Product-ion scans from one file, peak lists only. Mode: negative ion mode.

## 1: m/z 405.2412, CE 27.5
59.012=86.4 63.966=14.7 82.050=14.9 88.987=100.0 89.023=34.3 96.959=22.8 119.049=65.1 130.830=16.5 152.995=28.8 155.086=14.9 171.102=27.4 221.080=23.8 253.097=15.7 315.193=35.5 323.128=45.7 329.174=23.6 403.000=17.5.

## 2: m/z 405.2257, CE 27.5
59.012=46.2 61.987=8.0 119.049=21.0 119.086=14.2 125.096=6.6 135.081=11.4 171.102=96.4 185.118=7.0 193.084=100.0 194.087=4.6 221.081=6.4 229.194=6.4 253.093=11.0 273.186=32.2 274.190=3.8 291.196=69.7 292.200=6.8 305.212=4.4 323.128=14.2 323.223=45.1 324.226=4.7 405.224=21.9.

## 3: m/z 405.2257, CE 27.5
59.013=37.7 69.879=7.1 71.049=6.6 119.085=4.7 121.101=14.5 125.096=10.6 137.096=14.3 149.096=7.2 171.102=17.0 185.118=18.1 207.100=5.2 245.191=7.6 273.185=4.5 291.197=59.9 292.200=6.4 305.213=26.0 313.179=86.6 314.181=9.3 323.223=100.0 324.226=10.5 373.187=7.6 405.223=27.1.

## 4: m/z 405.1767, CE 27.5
57.033=3.6 58.005=3.6 59.013=68.7 71.013=31.9 73.028=6.8 85.028=8.8 89.023=28.1 101.023=17.1 113.023=11.7 119.034=10.6 123.080=5.8 149.096=13.6 163.112=12.0 167.107=9.2 181.123=36.3 199.133=19.4 225.113=100.0 226.116=6.3 231.123=67.4 243.123=9.4 361.186=25.0 405.176=42.7.

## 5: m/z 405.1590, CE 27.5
59.013=9.4 71.013=1.0 71.072=1.0 79.956=100.0 80.964=14.6 96.959=37.6 111.080=2.1 125.096=4.0 127.112=1.6 135.081=1.1 137.096=1.2 151.112=1.0 171.102=3.4 201.113=10.4 213.113=7.2 289.180=2.2 305.176=1.0 307.191=4.1 325.202=14.1 326.205=1.4 336.088=1.3 405.159=58.0.

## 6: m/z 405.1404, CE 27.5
59.012=68.8 71.012=70.8 89.023=81.0 101.023=41.8 113.023=16.5 119.034=23.6 168.005=25.0 177.018=100.0 183.029=19.8 191.055=24.4 192.042=63.6 357.967=20.3.

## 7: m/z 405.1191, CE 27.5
59.013=8.0 65.038=3.1 71.013=4.5 89.023=1.8 91.018=40.8 101.023=2.6 107.049=2.2 108.021=3.2 109.028=28.0 135.008=100.0 136.011=3.0 137.023=3.4 149.024=1.7 153.018=92.6 154.022=3.6 175.039=3.3 177.019=2.5 225.149=1.8 243.066=13.4 243.160=2.5 297.062=12.1 405.121=7.9.

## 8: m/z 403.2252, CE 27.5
52.061=17.5 59.012=47.3 61.987=22.1 73.986=18.8 133.028=35.7 161.023=100.0 173.045=21.0 179.034=24.3 353.083=21.5 401.684=21.6.

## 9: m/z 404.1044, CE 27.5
61.987=100.0.

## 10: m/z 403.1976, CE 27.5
57.033=5.0 59.013=100.0 71.013=74.4 72.992=5.4 73.028=12.8 83.013=5.6 85.028=21.1 89.023=52.3 95.013=5.9 101.023=44.6 113.023=30.0 119.034=23.4 161.045=15.2 161.096=5.7 179.107=5.4 199.039=6.2 223.133=56.2 240.042=11.9 241.050=99.9 241.144=13.1 242.054=9.1 403.197=48.5.

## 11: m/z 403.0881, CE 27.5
59.013=7.0 67.018=6.4 71.013=5.2 72.992=28.1 85.028=14.4 87.008=10.2 93.033=41.4 109.029=6.3 111.044=5.1 121.029=4.0 124.016=3.5 136.016=3.2 137.023=42.1 139.039=8.0 149.024=10.0 167.034=6.4 173.045=44.1 191.055=100.0 192.059=6.2 193.013=6.9 247.046=15.1 403.088=3.7.

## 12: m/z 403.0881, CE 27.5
59.013=37.5 67.018=7.1 71.013=33.5 72.992=24.2 85.028=20.0 89.023=16.6 93.033=44.8 101.023=12.1 109.029=15.8 111.044=11.4 113.023=10.0 121.028=9.7 123.044=19.7 125.023=20.8 137.024=39.9 139.039=11.4 149.023=15.4 167.034=35.8 173.045=96.0 191.055=100.0 193.014=10.0 229.036=8.6.

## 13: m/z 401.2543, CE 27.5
59.013=81.3 85.028=3.6 121.028=100.0 171.102=11.2 181.065=7.8 191.056=6.1 222.007=3.6 225.056=4.7 247.100=3.7 313.072=30.6 327.217=6.4 343.248=13.4 357.062=5.9.

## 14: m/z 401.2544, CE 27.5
59.013=100.0 61.987=5.1 85.944=3.7 101.023=4.2 108.034=3.6 121.028=86.9 122.032=4.6 135.044=4.4 149.023=4.3 161.023=4.7 163.039=23.9 171.102=3.9 207.007=3.4 220.105=6.3 223.133=3.9 225.056=4.9 230.787=4.1 299.109=7.9 313.073=28.3 314.074=6.1 327.218=10.3 357.060=5.7.

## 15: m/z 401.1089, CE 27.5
59.013=4.0 71.013=34.7 73.028=24.2 85.028=15.4 87.008=100.0 97.028=4.4 101.023=6.6 109.028=4.7 113.024=3.5 127.039=2.8 131.034=2.9 151.003=12.1 166.026=35.8 179.034=2.8 181.050=33.4 191.055=5.9 194.058=3.5 209.081=3.9 234.053=3.3 249.077=5.6 261.077=3.0 401.109=91.5.

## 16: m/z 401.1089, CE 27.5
57.033=4.9 59.013=24.9 69.889=7.8 71.012=14.2 73.028=11.8 85.028=9.4 95.013=5.7 101.023=6.5 103.039=10.5 108.021=73.1 109.028=62.4 113.023=4.7 152.011=78.2 153.018=28.9 177.091=18.3 191.055=7.9 197.080=5.7 203.107=4.8 221.117=10.5 341.124=5.1 383.099=6.8 401.108=100.0.

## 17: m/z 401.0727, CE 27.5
59.012=42.0 61.987=16.7 71.013=37.7 73.028=18.8 85.028=17.7 87.008=13.3 89.023=17.1 95.012=8.0 101.023=13.2 103.039=7.5 108.021=100.0 109.029=56.7 113.023=10.2 152.011=77.1 153.019=44.3 164.047=14.8 173.045=9.1 179.034=10.0 179.071=14.1 182.168=7.1 191.055=37.2 357.082=54.7.

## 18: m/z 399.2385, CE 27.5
55.018=3.1 57.033=10.7 59.013=17.8 69.033=2.9 71.013=68.2 73.028=12.1 83.013=12.0 85.028=57.5 87.008=3.2 87.044=26.4 89.023=9.0 95.013=18.8 99.008=11.3 101.023=12.7 113.023=100.0 114.027=2.4 143.034=3.8 161.045=5.6 179.143=2.3 185.154=2.1 255.196=3.5 399.239=24.5.

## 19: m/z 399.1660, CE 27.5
59.012=100.0 71.012=5.2 73.028=1.6 85.028=6.3 87.008=2.5 89.023=1.8 93.033=6.8 101.023=3.4 109.028=1.8 135.045=2.1 137.023=2.6 173.045=5.5 179.034=1.6 191.055=29.9 192.059=2.0 195.065=2.1 199.039=1.6 227.035=2.4 228.041=1.7 281.103=7.3 283.135=6.4 371.148=1.8.

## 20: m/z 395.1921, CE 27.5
59.013=100.0 59.938=1.0 60.016=1.7 61.017=1.1 71.013=4.6 72.992=1.0 73.028=2.1 83.012=1.0 85.028=2.1 89.023=2.7 93.033=1.4 101.023=3.7 104.950=1.1 112.903=1.2 113.023=2.3 133.027=1.3 161.045=1.3 173.045=1.5 191.055=4.0 245.097=1.2 293.109=1.2 323.382=1.1.

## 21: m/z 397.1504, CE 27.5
59.013=13.2 71.012=4.1 85.028=1.7 113.023=2.6 124.016=11.7 125.024=1.3 137.023=27.4 150.031=13.6 178.063=1.8 191.071=3.2 192.078=1.2 193.086=100.0 194.090=6.4 397.150=1.7.

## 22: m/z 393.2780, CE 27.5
55.023=83.7 82.961=84.7 96.959=94.4 290.333=100.0.

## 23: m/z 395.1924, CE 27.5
59.013=100.0 60.016=1.3 71.013=3.2 73.028=1.2 85.028=2.1 87.008=1.2 89.023=1.8 93.033=1.4 101.023=2.7 113.024=1.5 191.056=2.2 293.162=1.4 395.190=1.1.

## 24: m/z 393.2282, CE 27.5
58.005=2.6 59.013=36.4 61.987=13.5 71.013=13.6 72.992=20.9 89.023=12.4 99.008=70.6 99.925=13.7 110.984=2.9 115.003=25.3 115.920=10.6 116.927=15.3 117.018=8.9 135.044=2.4 185.022=4.7 231.212=4.3 275.202=100.0 276.204=8.1 277.217=4.5 303.234=24.5 375.126=3.5 393.229=9.5.

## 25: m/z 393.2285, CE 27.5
56.020=3.5 59.013=54.5 61.987=5.4 64.033=3.4 71.013=16.4 72.992=4.8 86.899=3.8 89.023=17.3 91.009=4.2 96.959=4.9 99.007=32.8 102.132=3.4 113.995=4.1 115.003=12.8 117.018=32.1 275.201=100.0 276.205=10.3 303.231=7.9 331.191=4.4.

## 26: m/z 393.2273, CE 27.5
59.013=22.2 61.987=9.5 83.013=17.6 96.959=7.8 121.028=8.7 137.096=6.4 147.117=8.1 159.117=58.0 171.102=94.2 175.112=7.6 191.107=10.0 201.113=19.9 203.107=100.0 255.067=22.4 262.118=9.7 293.213=52.6 311.223=84.9 312.227=8.3 313.217=10.8 315.195=8.6 333.204=82.3 357.206=6.7.

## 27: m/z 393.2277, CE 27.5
55.018=2.8 59.012=2.1 71.012=1.6 73.028=56.6 78.958=1.9 96.959=2.3 99.008=57.8 100.011=1.3 117.018=100.0 118.022=2.1 121.101=4.4 152.995=1.9 171.102=12.7 185.022=1.7 231.212=1.6 275.201=18.4 276.206=1.7 293.212=20.2 294.216=1.9 393.230=4.6.

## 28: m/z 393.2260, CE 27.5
59.012=32.0 61.987=11.1 71.013=23.0 96.959=15.1 99.924=14.6 101.023=5.6 115.920=11.7 116.928=11.2 125.096=8.0 135.044=23.8 165.016=8.4 222.087=100.0 236.102=26.0 254.076=9.3 275.201=8.0 282.096=69.5 283.096=6.9 311.223=49.8 319.071=5.5 333.205=69.3 334.209=5.7 351.202=12.7.

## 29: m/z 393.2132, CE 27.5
55.018=1.4 57.033=1.7 59.013=100.0 60.016=1.4 71.013=16.2 73.028=5.0 83.013=2.7 85.028=8.2 87.008=1.4 89.023=5.4 95.013=1.4 99.008=1.4 101.023=11.4 113.023=8.3 119.034=1.8 143.034=1.2 143.107=1.3 161.045=5.2 189.149=6.7 333.192=4.6 351.202=15.7 352.207=1.6.

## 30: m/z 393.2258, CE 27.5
59.013=24.6 61.987=25.1 96.959=3.5 99.080=2.8 99.924=2.7 113.096=6.8 125.096=2.9 139.112=34.0 165.128=6.3 171.102=33.0 193.084=15.6 201.113=2.5 207.100=25.5 211.133=2.8 215.105=3.4 233.116=25.5 293.212=18.3 311.223=100.0 312.227=10.4 315.193=2.8 333.205=9.4 377.194=2.5.

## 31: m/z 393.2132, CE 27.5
55.018=1.4 57.033=1.7 59.013=100.0 60.016=1.4 71.013=16.2 73.028=5.0 83.013=2.7 85.028=8.2 87.008=1.4 89.023=5.4 95.013=1.4 99.008=1.4 101.023=11.4 113.023=8.3 119.034=1.8 143.034=1.2 143.107=1.3 161.045=5.2 189.149=6.7 333.192=4.6 351.202=15.7 352.207=1.6.

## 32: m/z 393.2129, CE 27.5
59.013=100.0.

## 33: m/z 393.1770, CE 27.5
59.013=100.0 71.013=25.3 72.992=2.6 73.028=4.6 75.008=2.3 83.012=3.1 85.028=9.4 87.008=35.5 89.023=16.4 93.033=5.7 101.023=13.1 113.023=6.4 119.034=7.6 161.045=3.9 173.046=2.7 191.055=15.7 192.059=3.1 213.076=4.9 220.062=3.0 303.061=3.5 333.155=9.4 393.177=14.0.

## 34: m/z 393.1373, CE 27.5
59.012=1.9 61.987=1.1 96.959=1.1 99.007=2.6 99.925=77.0 100.925=4.1 100.933=3.6 109.028=1.2 115.920=59.2 116.927=100.0 117.928=5.8 121.101=1.2 135.044=7.7 230.996=1.4 271.134=1.2 275.201=4.5 357.116=1.2 371.096=3.2 375.127=24.8 376.128=3.7 389.105=3.1 393.137=23.2.

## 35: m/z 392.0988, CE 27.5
59.013=29.5 67.018=5.5 71.012=6.0 78.958=6.1 85.028=12.1 93.033=36.1 101.023=5.7 111.044=6.3 119.049=8.1 133.028=5.8 135.043=7.6 137.023=8.1 147.044=67.2 173.045=90.0 174.055=46.4 191.035=8.5 191.055=52.0 200.035=19.8 218.045=100.0 219.049=6.2 345.133=6.2 392.097=17.5.

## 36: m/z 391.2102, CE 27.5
59.013=35.6 96.959=11.3 109.065=7.6 125.096=6.5 137.096=15.7 165.128=11.4 171.102=10.4 193.084=38.1 201.113=7.8 207.100=6.3 247.095=6.8 247.206=7.2 248.103=17.1 291.197=93.1 292.200=8.8 293.175=7.3 309.207=77.3 310.210=8.0 313.179=23.5 331.189=100.0 332.193=13.7 391.205=15.5.

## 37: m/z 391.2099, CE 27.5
59.013=19.1 71.012=5.8 125.096=5.6 141.091=6.5 171.102=6.2 193.084=5.8 199.097=3.5 200.104=4.9 201.112=4.7 222.087=51.9 223.094=10.1 236.102=4.3 247.207=4.2 254.077=6.5 291.197=7.1 303.194=5.5 309.207=100.0 310.211=9.3 313.178=4.9 331.189=64.8 332.192=6.0 349.185=4.1.

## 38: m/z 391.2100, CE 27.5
59.013=7.3 69.033=6.0 99.925=1.5 108.057=1.8 119.086=7.0 125.096=3.2 135.080=1.7 137.096=41.3 138.100=2.1 165.089=2.4 171.102=39.3 172.105=1.8 193.084=100.0 194.087=5.5 201.112=1.6 209.079=1.3 211.081=1.3 253.092=3.5 291.196=1.8 309.207=14.4 310.210=1.9 331.178=6.6.

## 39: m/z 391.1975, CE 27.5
59.013=100.0 71.013=9.2 73.028=1.7 83.012=1.3 85.028=2.9 89.023=5.6 95.013=1.1 101.023=5.9 113.024=2.9 119.034=2.3 161.045=2.5 179.056=1.6 331.176=2.6 349.186=4.5 391.199=1.7.

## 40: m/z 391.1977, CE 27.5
59.013=100.0 60.016=1.3 70.924=1.2 71.013=1.4 73.028=1.2 79.956=4.2 135.045=1.1 159.044=1.2.

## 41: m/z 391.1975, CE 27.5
57.033=1.8 59.013=100.0 71.013=30.3 73.028=35.3 83.013=10.6 85.028=5.2 89.023=11.9 95.013=2.0 101.023=33.8 113.023=13.8 119.034=5.7 126.995=2.8 131.034=3.8 143.034=3.8 149.044=4.4 161.045=11.3 187.133=5.0 191.056=2.2 331.177=7.7 349.187=4.1 361.260=2.7 391.198=5.2.

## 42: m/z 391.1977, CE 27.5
59.013=100.0 60.016=1.6 71.012=5.0 73.028=1.9 75.007=1.0 79.956=13.2 80.964=1.5 83.013=1.7 85.028=1.8 87.044=9.0 89.023=1.8 99.007=1.3 101.023=2.1 113.024=1.5 135.044=1.1 161.044=1.7 173.045=1.5 191.055=1.1.

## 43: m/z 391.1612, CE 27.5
57.033=17.1 59.013=46.1 71.013=29.8 73.028=5.2 85.028=15.0 89.023=24.8 93.033=4.8 97.065=24.1 101.023=19.3 113.023=14.1 119.034=10.1 123.081=61.6 135.044=5.8 149.096=9.5 167.107=15.5 173.045=5.3 191.055=56.4 200.035=14.2 211.097=100.0 212.101=6.9 218.046=7.8 391.161=12.0.

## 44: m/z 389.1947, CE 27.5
59.013=20.1 71.013=4.1 71.049=10.5 93.033=5.1 109.065=12.6 111.044=17.7 135.044=4.7 149.060=9.4 195.139=4.3 245.191=7.3 249.110=6.1 257.115=11.3 279.116=6.3 288.120=16.3 289.181=100.0 290.185=9.6 300.134=4.2 307.191=10.8 311.163=6.6 329.173=70.3 330.171=6.6 389.197=4.6.

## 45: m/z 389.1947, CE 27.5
59.013=20.1 71.013=4.1 71.049=10.5 93.033=5.1 109.065=12.6 111.044=17.7 135.044=4.7 149.060=9.4 195.139=4.3 245.191=7.3 249.110=6.1 257.115=11.3 279.116=6.3 288.120=16.3 289.181=100.0 290.185=9.6 300.134=4.2 307.191=10.8 311.163=6.6 329.173=70.3 330.171=6.6 389.197=4.6.

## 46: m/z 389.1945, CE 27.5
59.013=18.5 71.013=6.2 97.065=6.5 107.086=6.8 125.096=10.1 135.080=6.0 137.096=7.9 141.091=7.9 171.102=8.3 199.097=14.5 207.101=18.4 209.080=16.8 222.087=8.7 245.191=11.8 289.181=16.8 301.177=5.0 307.192=100.0 308.195=10.1 311.163=10.1 329.173=87.9 330.177=5.6 347.171=5.6.

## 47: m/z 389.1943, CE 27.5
59.013=50.3 65.038=73.2 71.049=31.4 78.958=46.9 79.956=59.8 96.959=87.4 97.065=64.2 109.028=53.2 119.086=11.6 121.065=94.3 125.096=54.3 151.039=22.5 185.118=73.5 189.128=30.3 207.100=97.1 209.118=33.4 211.133=37.2 235.134=85.0 257.116=88.8 289.181=26.8 307.191=44.8 329.172=100.0.

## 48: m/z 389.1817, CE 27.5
57.033=2.7 58.004=2.4 59.013=100.0 71.013=53.3 72.992=4.6 73.028=9.2 83.013=6.9 85.028=16.1 87.007=3.0 89.023=39.0 95.012=3.3 99.007=3.1 101.023=40.9 109.029=2.3 113.023=21.5 119.034=15.7 137.023=2.7 161.045=8.7 209.118=12.5 329.159=2.5 347.169=3.8 389.180=78.0.

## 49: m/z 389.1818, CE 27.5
57.033=1.5 59.013=13.2 71.013=5.4 73.028=1.4 79.956=1.7 85.028=2.9 89.023=3.3 101.023=2.4 111.080=1.4 113.023=4.2 165.128=25.8 183.138=88.2 184.142=4.0 185.118=1.5 197.154=1.9 207.138=1.6 209.118=2.8 225.149=2.7 227.128=100.0 228.131=6.1 251.129=3.9 269.139=1.9.

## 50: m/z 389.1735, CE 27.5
78.958=100.0 96.968=6.9 389.174=5.8.

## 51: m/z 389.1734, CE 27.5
78.958=100.0 96.968=24.8 389.173=5.1.

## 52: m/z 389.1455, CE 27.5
55.017=5.6 59.013=77.4 71.013=61.8 72.992=5.3 73.028=14.8 83.012=7.5 85.028=24.0 89.023=22.8 99.008=6.1 101.023=43.2 109.029=6.8 113.023=22.3 119.034=9.8 137.023=53.0 152.047=19.3 161.045=6.2 179.034=6.8 209.081=8.2 212.069=27.7 227.092=100.0 228.096=7.6 389.146=52.9.

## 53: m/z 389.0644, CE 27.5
59.013=87.3 67.018=2.8 71.013=28.1 73.028=7.8 83.013=3.1 85.028=15.0 87.007=6.5 89.023=17.6 93.033=25.5 101.023=16.9 111.044=4.0 113.023=10.0 119.034=7.8 135.044=23.6 161.023=3.1 161.044=3.9 173.045=25.6 179.034=7.9 191.055=100.0 192.058=3.5 353.088=25.9 389.064=3.4.

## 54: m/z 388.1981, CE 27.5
59.012=6.5 61.987=66.1 78.958=8.6 79.956=24.3 80.964=5.9 96.959=100.0 97.028=9.0 109.028=6.3 151.038=4.8 176.986=8.3 178.131=5.3 290.184=6.3 297.861=5.3.

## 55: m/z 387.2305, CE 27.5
59.013=100.0 71.012=43.6 94.004=35.1 101.023=40.7 112.840=33.8 149.005=34.9 300.253=41.2 343.265=49.2.

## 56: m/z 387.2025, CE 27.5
55.018=1.2 57.033=1.2 59.013=100.0 60.016=1.2 71.013=17.2 73.028=5.5 79.956=1.4 83.013=3.0 85.028=7.7 87.008=1.0 89.023=3.3 95.013=1.3 99.008=2.9 101.023=13.6 113.023=7.1 119.034=1.4 159.029=1.1 161.045=7.6 165.128=5.9 327.182=3.0 345.192=21.5 346.194=1.9.

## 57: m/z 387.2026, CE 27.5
55.018=3.9 57.033=4.6 58.005=3.1 59.013=94.1 71.013=69.9 72.992=4.4 73.028=11.8 83.013=7.3 85.028=21.7 87.007=3.4 89.023=47.6 95.013=4.5 99.008=4.4 101.023=50.4 113.023=25.4 119.034=23.2 143.034=3.8 161.045=8.0 179.055=3.5 207.138=4.3 225.149=22.7 387.203=100.0.

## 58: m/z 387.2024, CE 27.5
55.018=3.2 58.005=5.0 59.013=100.0 71.013=77.3 72.992=4.5 73.028=11.0 83.012=6.0 85.028=21.4 89.023=70.1 95.013=5.2 99.008=4.0 101.023=48.2 113.023=31.1 119.034=29.8 143.034=4.0 152.083=5.4 161.045=11.4 179.055=6.1 189.128=16.2 207.138=5.6 225.149=6.8 387.203=15.9.

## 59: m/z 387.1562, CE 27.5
59.013=6.0 71.012=2.5 107.037=7.9 122.060=47.2 130.029=2.5 131.037=4.3 132.045=7.4 134.060=2.3 139.027=2.9 146.060=2.7 148.040=1.9 152.071=100.0 153.075=3.7 158.024=10.4 162.055=5.6 176.035=2.8 190.050=45.6 191.054=2.7 222.077=42.5 223.081=2.6 355.130=5.7 387.156=64.6.

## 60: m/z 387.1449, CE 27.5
59.013=9.3 71.012=6.8 85.028=3.7 89.023=3.5 101.023=6.0 109.029=3.4 121.028=5.5 123.008=5.0 136.016=76.1 137.024=18.1 151.003=18.7 151.039=100.0 152.042=3.8 166.026=41.5 167.033=2.4 177.019=3.6 181.050=64.2 182.053=2.8 329.103=3.7 357.098=18.6 372.121=15.1 387.145=36.0.

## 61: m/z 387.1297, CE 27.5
59.013=58.3 71.013=32.9 72.992=5.0 83.013=3.4 85.028=10.2 89.023=37.1 93.033=9.3 95.013=3.1 101.023=19.4 113.023=15.5 119.034=13.3 123.044=13.0 149.023=5.4 151.039=3.4 161.044=4.2 163.112=11.3 177.018=32.2 191.056=15.7 192.042=43.0 207.066=100.0 208.069=6.6 225.077=16.0.

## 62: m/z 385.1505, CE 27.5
59.013=100.0.

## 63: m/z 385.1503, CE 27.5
57.033=11.1 59.013=32.1 71.013=20.6 72.992=5.6 73.028=5.2 85.028=5.2 89.023=9.8 99.007=4.7 101.023=14.4 113.023=6.4 122.036=11.2 137.024=4.3 153.091=5.1 181.086=100.0 182.090=5.6 191.056=4.3 195.138=6.8 223.098=4.8 239.128=17.3 325.129=7.6 343.142=5.4 385.152=5.5.

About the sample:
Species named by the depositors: Morus alba
Acquired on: Q Exactive
Project: Reference metabolome of Morus alba, several tissues, redundant spectra removed
